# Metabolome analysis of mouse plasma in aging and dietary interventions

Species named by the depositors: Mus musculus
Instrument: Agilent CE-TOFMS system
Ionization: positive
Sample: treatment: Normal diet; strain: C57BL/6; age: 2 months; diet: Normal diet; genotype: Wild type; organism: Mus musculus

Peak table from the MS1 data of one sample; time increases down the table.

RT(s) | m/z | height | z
924 | 135.024 | 3.4e3 | -
926 | 129.029 | 8.5e3 | -
926 | 67.460 | 2.3e3 | -
926 | 425.213 | 6.3e3 | -
926 | 87.079 | 2.8e3 | -
926 | 385.291 | 2.7e3 | -
926 | 297.239 | 2.7e3 | -
928 | 267.234 | 2.2e3 | -
928 | 64.020 | 2.6e3 | -
930 | 162.990 | 4.0e3 | -
931 | 66.230 | 8.5e3 | -
931 | 66.813 | 3.7e3 | -
931 | 51.105 | 2.3e3 | -
932 | 297.245 | 2.6e3 | -
932 | 67.389 | 2.3e3 | -
932 | 64.960 | 2.3e3 | -
932 | 64.937 | 2.3e3 | -
933 | 97.171 | 5.5e3 | -
933 | 66.888 | 3.6e3 | -
934 | 66.643 | 4.4e3 | -
935 | 64.020 | 2.5e3 | -
935 | 122.058 | 2.4e3 | -
936 | 129.033 | 7.2e3 | -
936 | 107.063 | 6.0e3 | -
936 | 240.145 | 4.7e3 | -
936 | 385.291 | 2.7e3 | -
936 | 60.046 | 2.6e3 | -
936 | 128.034 | 2.3e3 | -
937 | 67.021 | 3.2e3 | -
938 | 64.849 | 2.2e3 | -
939 | 66.347 | 6.5e3 | -
940 | 66.517 | 4.9e3 | -
940 | 67.002 | 3.1e3 | -
940 | 68.071 | 2.5e3 | -
941 | 246.210 | 3.7e3 | -
941 | 297.239 | 2.9e3 | -
942 | 197.224 | 2.3e3 | -
942 | 72.081 | 6.8e3 | -
942 | 66.983 | 3.0e3 | -
942 | 140.071 | 2.5e3 | -
943 | 252.180 | 7.9e3 | -
943 | 162.995 | 3.3e3 | -
944 | 182.038 | 3.2e3 | -
945 | 83.149 | 2.7e3 | -
946 | 66.846 | 3.8e3 | -
946 | 101.009 | 2.5e3 | -
946 | 116.996 | 5.3e3 | -
946 | 162.991 | 4.5e3 | -
946 | 135.028 | 3.5e3 | -
946 | 64.947 | 2.3e3 | -
947 | 87.081 | 2.6e3 | -
948 | 297.245 | 2.7e3 | -
949 | 68.022 | 4.0e3 | -
949 | 457.353 | 2.9e3 | -
950 | 425.219 | 6.9e3 | -
950 | 66.230 | 8.3e3 | -
950 | 66.676 | 4.4e3 | -
950 | 197.229 | 2.4e3 | -
950 | 267.228 | 2.3e3 | -
951 | 66.874 | 3.6e3 | -
952 | 377.330 | 3.3e3 | -
952 | 203.078 | 2.6e3 | -
952 | 66.531 | 5.0e3 | -
952 | 152.130 | 3.2e3 | -
953 | 162.995 | 3.8e3 | -
953 | 68.072 | 2.7e3 | -
954 | 68.997 | 5.3e3 | -
954 | 83.149 | 2.5e3 | -
954 | 122.059 | 2.2e3 | -
954 | 153.031 | 7.8e3 | -
954 | 66.945 | 3.2e3 | -
954 | 84.962 | 3.1e3 | -
954 | 165.008 | 2.2e3 | -
955 | 93.050 | 4.6e3 | -
955 | 182.033 | 3.4e3 | -
955 | 297.239 | 2.7e3 | -
956 | 67.276 | 2.8e3 | -
956 | 64.019 | 2.6e3 | -
956 | 116.986 | 4.7e3 | -
956 | 117.010 | 2.8e3 | -
956 | 267.235 | 2.2e3 | -
957 | 258.209 | 3.6e3 | -
958 | 107.073 | 3.6e3 | -
958 | 165.014 | 2.7e3 | -
958 | 425.213 | 6.3e3 | -
958 | 66.578 | 4.7e3 | -
958 | 97.172 | 4.0e3 | -
959 | 100.076 | 3.7e3 | -
960 | 68.021 | 4.3e3 | -
961 | 153.035 | 7.4e3 | -
961 | 87.083 | 2.4e3 | -
961 | 86.098 | 2.3e3 | -
962 | 107.069 | 3.7e3 | -
962 | 182.033 | 3.6e3 | -
965 | 135.024 | 3.0e3 | -
965 | 67.389 | 2.4e3 | -
965 | 67.560 | 2.2e3 | -
966 | 116.996 | 5.3e3 | -
966 | 161.054 | 2.8e3 | -
968 | 130.086 | 5.2e3 | -
968 | 272.188 | 2.2e3 | -
968 | 65.977 | 9.0e3 | -
968 | 107.073 | 3.5e3 | -
968 | 67.026 | 3.2e3 | -
969 | 153.031 | 7.1e3 | -
969 | 87.081 | 2.7e3 | -
970 | 67.162 | 3.5e3 | -
971 | 67.408 | 2.3e3 | -
972 | 86.098 | 3.0e3 | -
972 | 154.084 | 2.3e3 | -
973 | 266.199 | 4.8e3 | -
973 | 93.050 | 4.1e3 | -
973 | 135.028 | 3.5e3 | -
973 | 97.221 | 2.4e3 | -
974 | 64.017 | 3.3e3 | -
974 | 135.024 | 3.3e3 | -
975 | 66.780 | 4.1e3 | -
976 | 129.029 | 8.2e3 | -
976 | 107.069 | 3.7e3 | -
976 | 267.229 | 2.6e3 | -
976 | 67.399 | 2.4e3 | -
977 | 66.230 | 8.0e3 | -
980 | 153.031 | 6.9e3 | -
980 | 84.961 | 2.7e3 | -
980 | 64.980 | 2.5e3 | -
980 | 162.991 | 4.2e3 | -
982 | 66.024 | 8.5e3 | -
982 | 425.213 | 5.7e3 | -
984 | 165.063 | 6.4e3 | -
984 | 138.055 | 2.9e3 | -
984 | 67.026 | 3.2e3 | -
984 | 134.060 | 3.1e3 | -
985 | 101.009 | 2.5e3 | -
986 | 317.215 | 4.6e3 | -
986 | 68.020 | 4.2e3 | -
986 | 87.080 | 2.8e3 | -
987 | 302.198 | 4.4e3 | -
988 | 135.028 | 3.4e3 | -
989 | 254.161 | 2.9e3 | -
989 | 83.149 | 2.6e3 | -
991 | 161.059 | 3.3e3 | -
991 | 457.353 | 2.7e3 | -
991 | 122.059 | 2.3e3 | -
991 | 429.319 | 2.2e3 | -
992 | 107.069 | 3.7e3 | -
994 | 66.983 | 3.3e3 | -
994 | 68.072 | 2.4e3 | -
995 | 162.991 | 3.7e3 | -
996 | 385.291 | 2.7e3 | -
996 | 67.380 | 2.4e3 | -
997 | 93.050 | 4.2e3 | -
997 | 267.228 | 2.4e3 | -
998 | 97.171 | 3.8e3 | -
998 | 67.455 | 2.5e3 | -
998 | 84.077 | 2.2e3 | -
998 | 425.213 | 6.0e3 | -
998 | 107.073 | 3.5e3 | -
998 | 84.963 | 3.0e3 | -
999 | 67.484 | 2.3e3 | -
1000 | 67.200 | 3.3e3 | -
1000 | 197.229 | 2.2e3 | -
1001 | 117.010 | 2.6e3 | -
1002 | 182.038 | 2.9e3 | -
1002 | 153.035 | 6.6e3 | -
1002 | 164.985 | 2.3e3 | -
1003 | 153.031 | 6.8e3 | -
1004 | 129.033 | 7.8e3 | -
1004 | 425.219 | 6.6e3 | -
1004 | 165.008 | 2.3e3 | -
1004 | 67.522 | 2.3e3 | -
1005 | 297.245 | 2.7e3 | -
1005 | 64.016 | 2.7e3 | -
1005 | 183.211 | 2.5e3 | -
1006 | 66.860 | 3.5e3 | -
1006 | 107.069 | 3.4e3 | -
1006 | 87.081 | 2.5e3 | -
1006 | 101.009 | 2.2e3 | -
1006 | 66.230 | 8.3e3 | -
1007 | 66.319 | 6.6e3 | -
1007 | 425.213 | 5.7e3 | -
1007 | 385.291 | 2.6e3 | -
1008 | 66.408 | 5.9e3 | -
1008 | 152.053 | 4.8e3 | -
1008 | 162.991 | 4.6e3 | -
1008 | 68.072 | 2.7e3 | -
1008 | 64.020 | 2.5e3 | -
1009 | 68.019 | 3.9e3 | -
1009 | 87.084 | 2.4e3 | -
1009 | 64.951 | 2.2e3 | -
1010 | 66.917 | 3.5e3 | -
1011 | 149.081 | 5.9e3 | -
1011 | 68.076 | 2.4e3 | -
1012 | 130.051 | 4.6e3 | -
1012 | 67.238 | 3.0e3 | -
1013 | 169.058 | 5.2e3 | -
1014 | 68.997 | 6.0e3 | -
1014 | 64.016 | 3.0e3 | -
1014 | 116.990 | 4.6e3 | -
1014 | 66.936 | 3.2e3 | -
1014 | 87.080 | 2.9e3 | -
1015 | 429.319 | 2.2e3 | -
1016 | 413.323 | 3.8e3 | -
1016 | 67.167 | 3.3e3 | -
1016 | 135.028 | 3.3e3 | -
1016 | 97.212 | 2.4e3 | -
1017 | 118.085 | 2.3e3 | -
1019 | 66.710 | 4.1e3 | -
1020 | 97.172 | 3.8e3 | -
1022 | 162.991 | 4.5e3 | -
1022 | 135.024 | 3.6e3 | -
1022 | 84.961 | 3.3e3 | -
1022 | 66.771 | 3.9e3 | -
1023 | 129.029 | 7.2e3 | -
1023 | 425.213 | 6.7e3 | -
1023 | 66.375 | 6.5e3 | -
1023 | 457.353 | 2.9e3 | 1
1024 | 67.204 | 3.1e3 | -
1024 | 297.239 | 2.9e3 | 1
1024 | 67.314 | 2.7e3 | -
1025 | 68.018 | 4.3e3 | -
1026 | 311.254 | 4.8e3 | -
1026 | 197.229 | 2.2e3 | -
1027 | 66.230 | 8.0e3 | -
1027 | 135.028 | 3.4e3 | -
1027 | 101.009 | 2.8e3 | -
1028 | 153.035 | 6.8e3 | -
1028 | 66.620 | 4.7e3 | -
1028 | 137.032 | 2.5e3 | -
1029 | 66.634 | 4.7e3 | -
1030 | 147.071 | 6.2e3 | -
1030 | 104.071 | 5.3e3 | -
1030 | 66.507 | 5.1e3 | -
1030 | 183.211 | 2.3e3 | -
1031 | 68.019 | 3.5e3 | -
1032 | 153.031 | 6.8e3 | -
1032 | 297.245 | 2.8e3 | -
1034 | 162.079 | 2.9e3 | -
1034 | 64.019 | 2.8e3 | -
1034 | 67.503 | 2.3e3 | -
1034 | 66.024 | 8.7e3 | -
1035 | 67.304 | 2.7e3 | -
1036 | 297.239 | 2.9e3 | -
1036 | 385.291 | 2.7e3 | -
1036 | 73.064 | 6.3e3 | -
1037 | 129.029 | 7.4e3 | -
1038 | 137.046 | 8.4e3 | -
1038 | 97.172 | 3.8e3 | -
1038 | 288.265 | 5.8e3 | -
1038 | 67.002 | 3.1e3 | -
1039 | 65.991 | 8.8e3 | -
1039 | 68.022 | 4.5e3 | -
1039 | 64.975 | 2.6e3 | -
1040 | 66.587 | 4.8e3 | -
1041 | 107.069 | 3.8e3 | -
1042 | 147.042 | 5.1e3 | -
1042 | 162.991 | 4.1e3 | -
1042 | 177.105 | 4.9e3 | -
1042 | 67.427 | 2.5e3 | -
1044 | 66.230 | 8.2e3 | -
1046 | 153.035 | 7.4e3 | -
1046 | 66.827 | 3.7e3 | -
1046 | 67.455 | 2.5e3 | -
1046 | 129.029 | 7.2e3 | -
1046 | 116.996 | 4.5e3 | -
1046 | 97.172 | 3.5e3 | -
1046 | 66.888 | 3.4e3 | -
1046 | 66.940 | 3.4e3 | -
1049 | 66.254 | 7.8e3 | -
1049 | 68.076 | 2.6e3 | -
1050 | 93.053 | 4.2e3 | -
1050 | 66.709 | 4.1e3 | -
1050 | 66.813 | 3.7e3 | -
1050 | 64.017 | 3.1e3 | -
1050 | 83.150 | 2.4e3 | -
1050 | 116.986 | 4.4e3 | -
1051 | 413.323 | 3.5e3 | -
1052 | 425.220 | 6.7e3 | -
1052 | 66.019 | 8.5e3 | -
1052 | 107.072 | 3.5e3 | -
1053 | 67.427 | 2.3e3 | -
1054 | 129.029 | 7.3e3 | -
1054 | 376.235 | 5.4e3 | -
1054 | 165.015 | 2.9e3 | -
1054 | 385.291 | 2.6e3 | -
1054 | 267.228 | 2.3e3 | -
1055 | 165.063 | 7.4e3 | -
1055 | 135.023 | 4.1e3 | -
1056 | 67.531 | 2.4e3 | -
1056 | 288.273 | 5.4e3 | -
1057 | 66.700 | 4.2e3 | -
1057 | 297.239 | 2.6e3 | -
1058 | 425.212 | 6.3e3 | -
1058 | 67.243 | 2.8e3 | -
1060 | 67.399 | 2.3e3 | -
1060 | 87.083 | 2.8e3 | -
1062 | 83.149 | 2.8e3 | -
1062 | 93.051 | 4.3e3 | -
1063 | 97.171 | 3.5e3 | -
1063 | 147.073 | 2.5e3 | -
1064 | 274.163 | 6.6e3 | -
1064 | 140.071 | 8.4e3 | -
1064 | 67.375 | 2.5e3 | -
1066 | 162.995 | 3.0e3 | -
1068 | 67.460 | 2.3e3 | -
1069 | 116.986 | 4.9e3 | -
1069 | 68.075 | 2.7e3 | -
1069 | 67.323 | 2.5e3 | -
1070 | 425.220 | 6.2e3 | -
1070 | 129.029 | 7.9e3 | -
1071 | 66.385 | 6.1e3 | -
1071 | 66.973 | 3.0e3 | -
1072 | 153.030 | 7.9e3 | -
1072 | 116.996 | 5.7e3 | -
1072 | 162.990 | 4.5e3 | -
1072 | 84.961 | 3.3e3 | -
1072 | 97.216 | 2.4e3 | -
1072 | 311.261 | 4.2e3 | -
1072 | 87.080 | 2.6e3 | -
1073 | 66.540 | 5.0e3 | -
1073 | 175.108 | 3.3e3 | -
1073 | 122.059 | 2.5e3 | -
1074 | 68.021 | 4.1e3 | -
1074 | 66.681 | 4.0e3 | -
1074 | 183.211 | 2.4e3 | -
1076 | 165.014 | 2.8e3 | -
1076 | 64.975 | 2.6e3 | -
1076 | 153.035 | 6.9e3 | -
1077 | 69.000 | 4.9e3 | -
1077 | 93.050 | 4.2e3 | -
1078 | 66.253 | 8.1e3 | -
1079 | 66.634 | 4.5e3 | -
1080 | 425.213 | 6.3e3 | -
1080 | 385.291 | 2.5e3 | -
1080 | 267.235 | 2.2e3 | -
1081 | 66.521 | 5.0e3 | -
1082 | 129.033 | 7.9e3 | -
1082 | 147.047 | 5.3e3 | -
1082 | 107.069 | 3.6e3 | -
1082 | 67.418 | 2.4e3 | -
1084 | 425.219 | 6.5e3 | -
1084 | 311.254 | 5.1e3 | -
1084 | 162.995 | 4.0e3 | -
1084 | 267.228 | 2.3e3 | -
1084 | 67.493 | 2.3e3 | -
1084 | 97.216 | 2.3e3 | -
1085 | 153.035 | 7.2e3 | -
1085 | 182.032 | 3.3e3 | -
1085 | 297.239 | 2.6e3 | -
1085 | 164.984 | 2.3e3 | -
1086 | 101.009 | 2.5e3 | -
1086 | 66.955 | 3.4e3 | -
1087 | 66.277 | 7.3e3 | -
1087 | 66.634 | 4.2e3 | -
1088 | 288.264 | 5.9e3 | -
1089 | 116.986 | 5.6e3 | -
1091 | 166.075 | 2.8e3 | -
1091 | 164.985 | 2.3e3 | -
1092 | 144.104 | 8.8e3 | -
1092 | 68.022 | 3.7e3 | -
1092 | 66.521 | 5.0e3 | -
1093 | 118.092 | 2.2e3 | -
1094 | 97.171 | 5.2e3 | -
1094 | 64.016 | 3.3e3 | -
1094 | 83.149 | 2.8e3 | -
1094 | 64.933 | 2.2e3 | -
1094 | 137.032 | 2.5e3 | -
1095 | 153.035 | 6.6e3 | -
1095 | 66.432 | 5.6e3 | -
1095 | 135.028 | 3.4e3 | -
1095 | 107.072 | 3.3e3 | -
1095 | 182.038 | 3.3e3 | -
1095 | 165.015 | 2.5e3 | -
1096 | 165.007 | 2.7e3 | -
1096 | 66.686 | 4.1e3 | -
1097 | 147.041 | 4.8e3 | -
1098 | 129.033 | 7.9e3 | -
1098 | 68.076 | 2.5e3 | -
1099 | 107.069 | 3.8e3 | -
1099 | 214.556 | 2.6e3 | -
1100 | 147.046 | 4.7e3 | -
1100 | 68.018 | 3.9e3 | -
1100 | 427.100 | 4.9e3 | 1
1100 | 87.081 | 2.6e3 | -
1100 | 385.298 | 2.5e3 | -
1102 | 66.277 | 7.1e3 | -
1102 | 66.615 | 4.6e3 | -
1102 | 66.766 | 3.8e3 | -
1102 | 66.973 | 3.4e3 | -
1103 | 425.212 | 6.2e3 | -
1104 | 182.038 | 3.1e3 | -
1104 | 107.073 | 3.5e3 | -
1106 | 66.324 | 6.7e3 | -
1106 | 68.016 | 4.1e3 | -
1106 | 64.020 | 2.7e3 | -
1107 | 158.093 | 2.7e3 | -
1108 | 135.024 | 3.4e3 | -
1108 | 297.245 | 2.6e3 | -
1109 | 116.996 | 5.0e3 | -
1110 | 107.069 | 3.5e3 | -
1111 | 425.213 | 6.4e3 | -
